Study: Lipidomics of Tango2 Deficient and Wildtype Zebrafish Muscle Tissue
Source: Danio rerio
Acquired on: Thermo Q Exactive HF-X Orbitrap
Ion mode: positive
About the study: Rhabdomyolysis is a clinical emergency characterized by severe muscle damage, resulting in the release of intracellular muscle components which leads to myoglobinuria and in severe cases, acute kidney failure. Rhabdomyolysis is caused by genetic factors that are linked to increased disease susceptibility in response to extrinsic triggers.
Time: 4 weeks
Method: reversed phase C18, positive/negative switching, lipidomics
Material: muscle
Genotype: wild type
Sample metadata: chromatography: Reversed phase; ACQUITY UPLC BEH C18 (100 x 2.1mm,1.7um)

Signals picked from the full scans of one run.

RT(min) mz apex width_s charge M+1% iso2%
15.90 282.2793 4.2e6 164 - - -
15.90 1013.8446 4.1e6 16 1 49 -
15.90 820.7382 2.7e6 63 - - -
15.93 621.5811 3.1e7 12 1 40 11
15.93 1046.9123 2.8e6 27 1 86 -
15.93 901.7277 2.6e6 17 - - -
15.95 673.6128 1.1e7 15 1 46 -
15.95 1026.0921 4.1e6 8 1 72 -
15.95 1399.3139 4.0e6 8 1 104 57
15.95 294.1602 2.7e6 148 - - -
15.97 975.8350 8.6e6 9 1 80 42
15.97 953.8521 6.3e6 9 - - -
15.97 991.8099 3.6e6 12 1 70 -
15.97 1026.9052 3.0e6 5 - - -
15.99 1020.8963 1.8e7 15 1 83 -
15.99 675.6292 1.3e7 11 1 54 15
15.99 671.5979 1.2e7 15 1 50 -
16.02 649.6132 2.0e7 13 1 41 8
16.02 1075.0365 3.8e6 20 1 76 -
16.02 999.8406 2.4e6 8 - - -
16.04 631.5665 5.1e7 9 1 45 -
16.04 687.6286 2.9e7 15 1 50 -
16.04 994.8805 2.6e7 16 1 70 -
16.04 996.8951 2.0e7 17 1 65 -
16.04 242.2843 1.5e7 180 1 19 -
16.04 384.3260 7.6e6 138 - - -
16.04 922.8512 7.4e6 7 1 32 -
16.04 759.6733 2.5e6 122 - - -
16.06 937.8199 5.5e7 11 1 69 23
16.06 685.6132 4.0e7 17 1 49 -
16.06 760.5857 2.9e7 5 1 42 15
16.06 953.7938 1.9e7 11 1 76 28
16.06 892.7406 1.6e7 28 1 65 -
16.06 988.8875 1.6e7 11 1 51 -
16.06 806.5708 1.4e7 5 1 44 -
16.06 701.6187 1.3e7 127 1 49 -
16.06 869.7451 1.1e7 47 - - -
16.06 758.5697 9.9e6 5 1 45 -
16.06 782.5699 9.5e6 7 1 44 -
16.06 786.6022 8.4e6 5 - - -
16.06 734.5692 8.4e6 5 - - -
16.06 890.7266 7.7e6 8 1 51 -
16.06 681.6514 7.6e6 146 - - -
16.06 784.5845 7.5e6 5 - - -
16.06 915.8387 7.4e6 8 - - -
16.06 368.4254 7.4e6 154 - - -
16.06 780.5541 7.3e6 5 - - -
16.06 756.5547 6.6e6 5 - - -
16.06 788.6150 6.1e6 8 - - -
16.06 878.7333 6.0e6 50 - - -
16.06 834.6001 5.1e6 7 - - -
16.06 832.5864 4.6e6 8 - - -
16.06 918.7569 4.6e6 36 1 62 -
16.06 792.5549 4.6e6 7 - - -
16.06 864.7122 3.9e6 38 - - -
16.06 852.7163 3.1e6 36 - - -
16.06 830.7264 3.0e6 40 - - -
16.06 876.7155 3.0e6 27 - - -
16.06 843.7308 2.8e6 46 - - -
16.06 818.7234 2.5e6 56 - - -
16.08 963.8346 2.9e7 17 1 70 -
16.08 369.3518 1.6e7 8 1 28 -
16.08 979.8092 1.2e7 17 1 74 32
16.08 1014.9047 7.6e6 19 1 63 -
16.08 976.9243 2.6e6 9 - - -
16.08 723.6033 2.4e6 31 - - -
16.11 927.7775 2.4e7 8 1 67 25
16.11 962.8741 2.0e7 8 1 47 15
16.11 896.8345 9.2e6 8 1 34 -
16.11 1796.6730 2.3e6 5 - - -
16.13 936.8654 7.7e6 5 1 53 -
16.13 582.5440 2.7e6 7 - - -
16.15 885.7890 3.1e7 8 - - -
16.15 815.6705 1.7e7 15 1 57 26
16.15 1060.9288 9.7e6 11 1 80 -
16.15 901.7623 7.3e6 7 1 73 -
16.15 711.6288 6.0e6 16 1 50 -
16.15 869.8143 5.7e6 7 - - -
16.17 917.8540 2.6e7 9 - - -
16.17 1096.9167 1.3e7 16 1 77 -
16.17 1062.9425 1.2e7 11 1 67 -
16.17 1070.9023 9.4e6 15 1 87 31
16.17 1196.0773 7.2e6 11 1 90 33
16.17 1068.8884 6.7e6 17 1 95 -
16.17 715.6597 5.3e6 15 1 57 -
16.19 689.6444 2.8e7 9 1 50 13
16.19 1034.9122 2.5e7 9 1 75 -
16.19 989.8486 1.7e7 11 1 68 31
16.19 967.8709 1.2e7 11 - - -
16.19 1005.8214 6.9e6 9 1 74 34
16.19 789.6539 5.8e6 15 1 71 -
16.19 1040.9228 4.8e6 9 1 87 -
16.22 941.8544 9.7e6 17 - - -
16.22 784.5851 6.4e6 8 - - -
16.22 880.7466 6.2e6 25 - - -
16.22 907.7744 5.3e6 21 1 77 -
16.22 875.7158 4.7e6 51 - - -
16.22 901.7266 3.8e6 38 - - -
16.22 993.8841 3.2e6 17 - - -
16.22 899.7106 3.0e6 34 - - -
